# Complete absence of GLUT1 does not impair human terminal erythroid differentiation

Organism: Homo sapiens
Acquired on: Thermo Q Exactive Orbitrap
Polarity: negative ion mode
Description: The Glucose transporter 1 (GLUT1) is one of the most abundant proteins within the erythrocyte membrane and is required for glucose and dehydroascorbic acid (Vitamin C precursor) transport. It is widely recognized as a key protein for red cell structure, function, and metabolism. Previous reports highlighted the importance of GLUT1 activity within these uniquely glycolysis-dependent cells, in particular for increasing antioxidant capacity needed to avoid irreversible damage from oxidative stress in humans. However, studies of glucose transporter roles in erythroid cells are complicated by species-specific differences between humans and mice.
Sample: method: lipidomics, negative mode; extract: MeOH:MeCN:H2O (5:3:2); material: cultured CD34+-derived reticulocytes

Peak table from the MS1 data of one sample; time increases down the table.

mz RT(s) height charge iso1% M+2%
533.2886 130 2.8e5 1 27 -
378.2414 133 5.0e6 1 20 2
279.2329 133 4.9e5 1 19 -
225.1856 133 2.5e5 1 16 -
450.2626 133 2.0e5 1 24 -
337.2056 133 4.0e5 1 18 -
602.3474 133 3.8e5 1 35 7
621.3047 133 3.3e5 1 28 -
557.2885 134 6.0e5 1 33 7
165.0399 134 3.0e5 - - -
450.3590 134 2.3e5 1 29 -
149.0084 134 1.9e5 - - -
297.2435 134 6.4e5 - - -
509.2884 134 5.1e5 1 24 5
539.3379 134 4.9e5 1 31 -
638.3313 134 1.7e5 - - -
500.2784 135 1.9e6 1 28 5
381.2315 135 2.5e5 1 26 -
339.1998 136 8.0e6 1 20 4
559.3042 136 4.5e5 1 34 -
578.3463 136 1.5e6 1 31 7
213.1854 136 6.7e5 1 15 -
433.2383 138 5.5e5 1 31 -
481.2384 138 2.1e5 1 35 -
380.2572 138 8.1e5 1 20 3
528.2732 138 2.7e5 1 32 -
458.3488 138 1.9e5 1 29 -
205.1591 139 5.3e6 1 15 1
599.3592 139 1.9e6 1 38 9
662.3549 139 8.7e5 1 36 11
347.2592 139 3.0e5 1 22 -
526.2937 139 2.0e5 1 31 -
683.3916 139 1.8e5 1 46 -
664.4199 140 1.8e5 1 39 -
460.3434 140 2.8e5 1 31 -
321.2107 141 1.8e5 1 17 -
464.2781 141 7.7e5 1 24 4
604.3624 141 2.4e5 1 37 -
281.2485 142 5.5e5 1 19 -
684.4096 142 2.5e5 1 32 13
353.2157 142 1.6e5 1 21 -
554.3462 143 1.1e7 1 30 6
480.3093 143 1.0e6 1 24 4
636.3499 143 1.9e5 1 28 -
557.3206 143 1.6e5 - - -
750.4072 143 3.4e5 1 43 9
299.2591 143 3.2e5 1 18 -
687.4113 143 2.1e5 1 42 13
239.2013 143 2.0e5 1 16 -
599.3202 144 7.4e6 1 30 6
524.2992 144 2.4e6 1 28 -
299.2015 144 1.3e6 1 23 -
654.3625 144 5.4e5 1 34 -
640.3468 144 2.0e5 1 34 -
608.3208 144 1.6e5 1 34 -
479.2834 144 1.6e5 - - -
473.2824 144 6.5e6 1 32 5
452.2783 144 2.1e6 1 24 4
622.3362 144 5.4e5 1 36 7
582.3415 144 2.7e5 1 34 -
301.2172 144 2.1e5 - - -
538.3148 144 2.0e5 - - -
502.2941 144 1.7e5 1 30 -
158.9744 145 9.1e5 - - -
393.3012 145 2.8e5 1 26 -
227.2012 146 5.0e6 1 15 1
580.3621 146 2.5e6 1 32 7
550.3151 146 2.3e5 1 31 -
506.3248 146 1.9e5 1 26 -
277.2172 146 3.8e5 1 18 -
528.3096 147 7.6e5 1 29 5
407.3167 147 3.7e5 1 28 -
650.3677 147 1.8e5 1 36 -
478.2939 148 8.2e5 1 23 -
538.3515 148 2.6e5 1 25 -
441.1954 148 9.9e5 1 31 9
522.2017 148 6.8e5 1 36 12
740.4726 148 5.6e5 1 37 10
540.3674 148 4.3e5 1 31 -
671.4168 148 2.8e5 1 43 11
313.2175 148 2.6e5 1 23 -
1121.6450 148 1.7e5 1 67 29
395.2438 149 4.6e5 1 22 -
734.4127 149 3.7e5 1 44 -
568.3622 149 8.3e5 1 31 6
253.2172 150 3.0e6 1 17 1
489.2778 150 2.1e5 1 32 -
158.9744 150 1.0e6 - - -
327.2331 150 7.4e5 1 23 -
438.2996 150 2.7e5 1 22 -
678.4353 150 1.7e5 1 39 -
436.2834 151 8.7e5 1 23 -
566.3830 151 3.8e5 1 31 6
708.4463 152 3.6e5 1 38 11
698.4757 152 2.9e5 1 42 -
635.4797 152 2.8e5 1 45 -
692.4513 152 3.9e5 1 39 10
294.1348 152 2.9e5 1 18 -
385.3073 152 2.0e5 1 25 -
486.3802 152 1.8e5 1 26 -
464.3154 153 2.4e5 1 26 -
303.2329 154 6.3e6 1 22 2
241.2170 154 3.2e6 1 16 1
462.2991 154 1.4e6 1 25 -
727.4429 154 4.6e5 1 50 -
790.4389 154 1.7e5 1 40 -
491.3166 154 1.6e5 - - -
279.2328 155 1.7e7 1 20 2
530.3251 155 4.8e5 1 28 -
361.2359 155 2.3e5 1 31 -
433.3322 155 2.0e5 1 30 -
561.3797 155 1.7e5 - - -
653.4060 155 1.2e6 1 49 -
559.3461 155 9.3e5 1 35 -
577.3567 155 8.6e5 - - -
640.3524 155 8.6e5 1 38 9
341.2696 155 3.1e5 1 22 -
661.3883 155 2.7e5 - - -
437.3271 155 2.5e5 1 27 -
582.3774 156 2.9e7 1 32 7
866.5766 156 2.4e6 1 50 16
508.3403 156 2.3e6 1 30 6
664.3806 156 4.2e5 1 35 -
585.3520 156 4.1e5 1 34 -
568.3618 156 2.8e5 1 37 -
558.3334 156 2.1e5 - - -
655.4215 157 2.2e7 1 43 11
718.4172 157 6.7e6 1 43 11
739.4541 157 1.6e6 1 45 -
691.3982 157 1.5e6 1 44 38
815.4046 157 4.6e5 1 65 -
715.4431 157 2.8e5 1 41 -
677.4029 157 2.2e5 - - -
301.2172 157 1.8e5 1 22 -
480.3095 158 2.0e6 1 23 4
507.3477 158 1.8e6 1 32 39
329.2486 158 1.2e6 1 23 -
306.1347 158 3.8e5 1 19 -
578.3456 158 2.5e5 - - -
864.5609 158 2.1e5 1 39 -
267.2329 159 1.5e6 1 19 -
892.5922 159 3.2e5 1 49 -
481.3323 159 3.6e5 1 37 -
250.1447 159 2.3e5 1 18 -
768.5036 159 2.2e5 1 40 12
305.2485 160 1.7e6 1 21 3
846.5504 160 3.3e5 1 52 -
850.5808 160 2.2e5 1 44 23
880.5926 160 1.8e5 1 60 15
255.6568 161 1.9e5 - - -
198.9036 161 1.6e5 - - -
429.1074 161 1.6e5 1 37 -
255.2326 161 1.3e8 1 18 1
337.2360 161 2.1e6 1 18 -
158.9744 161 1.6e6 - - -
389.2908 161 1.0e6 1 26 -
533.4549 161 4.5e5 1 35 -
270.1681 161 3.3e5 - - -
585.5288 161 2.7e5 1 54 -
585.5092 161 2.6e5 - - -
511.4730 161 2.5e5 - - -
340.2104 161 2.4e5 - - -
432.1919 161 2.0e5 1 29 -
431.1945 161 1.9e5 - - -
254.8067 161 1.9e5 - - -
566.3827 161 1.8e5 1 35 -
568.3984 162 5.1e5 1 41 -
244.8969 162 2.8e5 - - -
596.3935 162 2.2e5 1 42 -
465.3041 162 4.8e6 1 29 3
355.2853 162 2.1e5 1 36 -
143.1066 163 4.4e5 - - -
464.3144 164 5.3e6 1 22 26
466.3299 164 5.1e5 1 23 -
736.4775 164 2.2e5 1 39 11
936.6186 164 3.2e5 1 58 18
281.2485 164 2.3e7 1 20 2
363.2517 164 3.5e5 1 25 -
331.2643 165 2.1e6 1 25 3
477.3583 165 1.6e5 1 30 -
890.5765 165 1.5e5 1 45 -
711.4480 165 3.9e5 1 46 -
894.6082 166 2.7e6 1 52 16
413.3385 166 2.1e5 1 29 -
934.6028 166 1.5e5 1 52 -
479.3743 166 6.0e5 1 30 -
652.4200 167 2.7e5 1 36 -
158.9744 167 1.4e6 - - -
576.3673 167 5.0e5 1 33 -
269.2486 168 4.2e6 1 18 2
369.3010 168 5.1e5 1 26 -
307.2644 168 3.5e5 1 23 -
515.2142 168 1.7e5 1 38 -
415.3219 169 7.0e5 1 29 -
848.5665 169 1.5e6 1 48 17
747.3911 170 2.1e5 1 48 -
874.5823 170 5.8e5 1 52 -
381.2288 170 4.3e5 1 23 -
441.2499 170 1.5e5 1 28 -
699.3909 171 3.5e5 1 46 13
846.5508 171 2.5e5 1 49 -
383.3168 172 3.5e5 1 25 -
295.2643 172 2.1e5 1 20 -
158.9744 173 2.1e6 1 3 3
146.9648 173 7.4e5 - - -
922.5336 173 2.7e5 1 54 -
190.8585 173 1.8e5 - - -
329.2881 173 1.6e5 - - -
417.3222 173 1.7e6 1 27 4
333.2800 173 1.1e6 1 23 -
859.5375 173 4.6e5 1 49 -
159.9745 173 2.4e5 1 11 -
217.8777 173 2.0e5 - - -
216.8799 173 1.5e5 - - -
680.4511 174 4.4e5 1 39 -
641.5726 174 3.8e5 - - -
590.3830 174 3.3e5 1 35 -
282.7651 174 2.1e5 - - -
862.5819 174 2.0e5 1 52 -
283.2640 174 1.1e8 1 20 2
365.2671 174 2.1e6 1 22 -
243.8991 174 1.7e6 - - -
245.8946 174 6.7e5 - - -
613.5598 174 5.3e5 1 48 11
567.5356 174 4.8e5 - - -
201.9268 174 4.5e5 - - -
589.5176 174 4.4e5 - - -
368.2417 174 3.5e5 - - -
283.7616 174 3.1e5 - - -
918.6082 174 2.0e5 1 64 -
209.9485 174 2.0e5 1 13 22
872.5666 174 1.7e5 - - -
706.4666 175 2.1e5 1 30 -
947.5901 175 2.0e5 1 66 22
1010.5849 175 1.8e5 1 55 -
826.5248 176 2.1e5 1 53 -
309.2799 177 4.5e5 1 21 -
389.3093 177 1.4e6 1 26 -
876.5975 178 3.0e6 1 53 16
802.5600 178 2.0e5 1 47 15
571.2406 178 1.7e5 1 44 -
187.0968 178 9.3e5 1 9 -
655.4219 179 8.7e5 1 41 10
397.3322 179 6.9e5 1 28 -
994.5904 179 5.7e5 1 57 20
931.5948 179 3.7e5 1 60 -
694.4669 179 3.6e5 1 34 -
571.4368 179 3.4e5 1 41 -
1091.5775 179 2.5e5 1 78 30
874.5821 180 5.1e5 1 52 -
633.4377 180 2.5e5 1 39 -
832.5714 180 2.3e6 1 48 -
297.2799 180 6.1e5 1 18 -
841.5032 181 4.0e5 1 52 -
705.5194 181 2.0e5 1 46 -
158.9744 181 1.4e6 - - -
817.5035 181 5.5e5 1 55 -
816.5762 181 1.9e5 1 51 -
830.5560 181 9.5e5 1 49 -
793.5032 182 3.4e5 1 48 -
708.4827 183 1.1e6 1 38 10
830.4983 183 8.6e5 1 50 -
571.4371 183 3.9e5 1 44 -
987.6209 183 3.8e5 1 67 25
731.5351 183 2.1e5 1 33 -
846.5866 183 1.9e5 1 57 23
623.3085 183 1.7e5 1 46 -
867.5188 183 3.4e5 1 56 -
158.9744 184 1.5e6 - - -
411.3481 184 3.1e5 1 24 -
806.4987 184 1.7e5 1 51 -
843.5187 185 7.0e5 1 53 -
913.5842 185 4.7e5 1 59 -
856.5713 185 2.8e5 1 53 -
819.5189 185 6.8e5 1 50 -
515.2141 185 2.2e5 1 36 -
557.4695 185 1.9e5 1 39 -
635.4530 185 1.9e5 1 38 -
620.4646 185 1.9e5 1 38 -
769.5028 185 1.6e5 1 48 -
719.5349 185 1.6e5 1 43 -
311.2956 186 1.8e6 1 24 2
860.6024 186 1.3e6 1 53 -
915.5993 186 1.2e7 1 61 21
978.5947 186 3.0e6 1 62 22
951.5762 186 9.4e5 1 63 46
975.6207 186 9.1e5 1 63 26
845.5341 186 8.4e5 1 51 -
858.5864 186 4.4e5 1 51 -
795.5185 186 4.2e5 - - -
999.6317 186 3.8e5 1 68 22
1075.5819 186 3.6e5 1 73 32
754.5033 186 1.8e5 1 50 -
771.5186 186 1.8e5 - - -
856.5136 186 1.7e5 - - -
337.3113 187 2.7e5 1 28 -
857.5188 187 2.4e5 - - -
250.1446 187 1.6e5 - - -
832.5139 187 5.7e5 1 60 -
869.5340 187 4.2e5 1 56 -
782.4978 187 2.6e5 1 42 -
862.6132 187 2.7e5 1 38 -
571.4369 187 1.6e5 - - -
461.3637 187 1.5e5 - - -
858.5286 188 6.7e5 1 60 -
883.5348 188 1.5e5 - - -
808.5139 189 2.0e6 1 48 -
425.3638 189 4.4e5 1 24 -
821.5339 189 4.3e5 1 52 -
733.5506 189 4.7e6 1 45 11
871.5497 189 4.4e5 1 52 -
736.5248 189 3.6e5 1 45 -
659.5118 189 3.2e5 1 40 -
363.3270 189 2.7e5 1 25 -
564.3444 190 2.8e5 1 32 -
325.3112 190 3.6e5 1 21 -
847.5491 190 3.2e5 1 54 -
796.5152 190 2.6e5 - - -
823.5497 191 2.2e5 - - -
759.5662 191 4.9e6 1 47 12
762.5409 191 4.7e5 1 45 -
685.5273 191 2.7e5 1 51 -
735.5221 191 2.1e5 - - -
841.5696 191 2.0e5 1 47 -
884.5426 191 1.5e5 - - -
439.3793 192 2.3e5 1 32 -
860.5451 192 2.1e6 1 55 -
834.5295 192 1.2e6 1 49 -
655.4219 192 5.3e5 1 43 -
446.3761 192 4.6e5 1 35 -
445.3687 192 4.3e5 - - -
239.0594 192 3.6e5 - - -
885.5502 193 1.7e6 1 62 22
747.5662 193 1.4e6 1 49 12
873.5648 193 2.7e5 1 57 -
971.6252 193 2.3e5 1 59 28
1270.7619 193 2.3e5 1 79 44
1223.7617 193 1.7e5 1 73 37
810.5294 193 1.8e7 1 48 15
409.3110 193 7.0e6 1 30 5
832.5115 193 9.9e5 1 43 -
786.5306 193 2.8e5 1 46 -
134.8934 193 2.8e5 - - -
927.4704 193 2.2e5 1 61 -
585.5001 193 2.0e5 - - -
926.4703 193 1.6e5 - - -
836.5447 194 1.5e6 1 51 -
734.4771 194 4.9e5 1 46 -
824.5465 194 3.7e5 1 46 -
895.5070 194 2.8e5 1 48 20
912.5756 194 2.4e5 1 55 -
710.4770 194 5.9e5 1 47 -
760.4910 194 2.5e5 1 46 -
838.5602 195 3.7e6 1 50 -
339.3267 195 1.6e6 1 23 -
888.5758 195 1.1e6 1 51 -
1119.7144 195 8.2e5 1 69 31
841.5352 195 5.0e5 1 51 -
862.5579 195 4.9e5 1 54 -
814.5169 195 2.4e5 - - -
920.5650 195 1.6e5 1 61 -
365.3423 196 1.6e6 1 26 -
788.5451 196 5.2e5 1 47 -
761.5815 196 1.6e7 1 46 12
764.5554 196 2.3e6 1 44 10
786.5078 196 2.1e6 1 51 -
814.5605 196 1.6e6 1 49 -
737.5370 196 1.0e6 - - -
687.5426 196 1.0e6 1 41 7
453.3949 196 2.3e5 1 24 -
736.4926 197 1.8e6 1 45 -
914.5916 197 3.4e5 - - -
313.0785 197 2.8e5 - - -
852.5739 197 2.1e5 - - -
391.3581 197 2.0e5 - - -
946.5791 197 2.0e5 1 61 -
864.5761 198 4.3e6 1 54 -
790.5611 198 3.3e6 1 48 12
915.5990 198 1.9e6 1 68 24
1254.7668 198 1.7e6 1 76 32
787.5975 198 1.4e6 1 47 -
1191.7698 198 1.3e6 1 81 37
890.5916 198 9.6e5 1 56 -
969.6094 198 6.8e5 1 70 22
1227.7474 198 5.0e5 1 80 58
712.4925 198 3.6e5 1 43 -
593.1223 198 2.5e5 1 55 32
1351.7537 198 2.3e5 - - -
724.4932 198 2.1e5 - - -
840.5758 199 6.0e7 1 51 -
843.5502 199 3.5e6 1 46 -
762.5082 199 2.8e6 1 42 -
922.5792 199 1.5e6 1 50 -
826.5605 199 9.3e5 1 75 -
353.3424 199 4.4e5 1 28 -
1017.5373 199 2.8e5 1 80 31
593.3730 199 2.4e5 1 48 21
813.5253 199 2.2e5 - - -
940.5369 199 1.8e5 - - -
998.5644 199 1.5e5 - - -
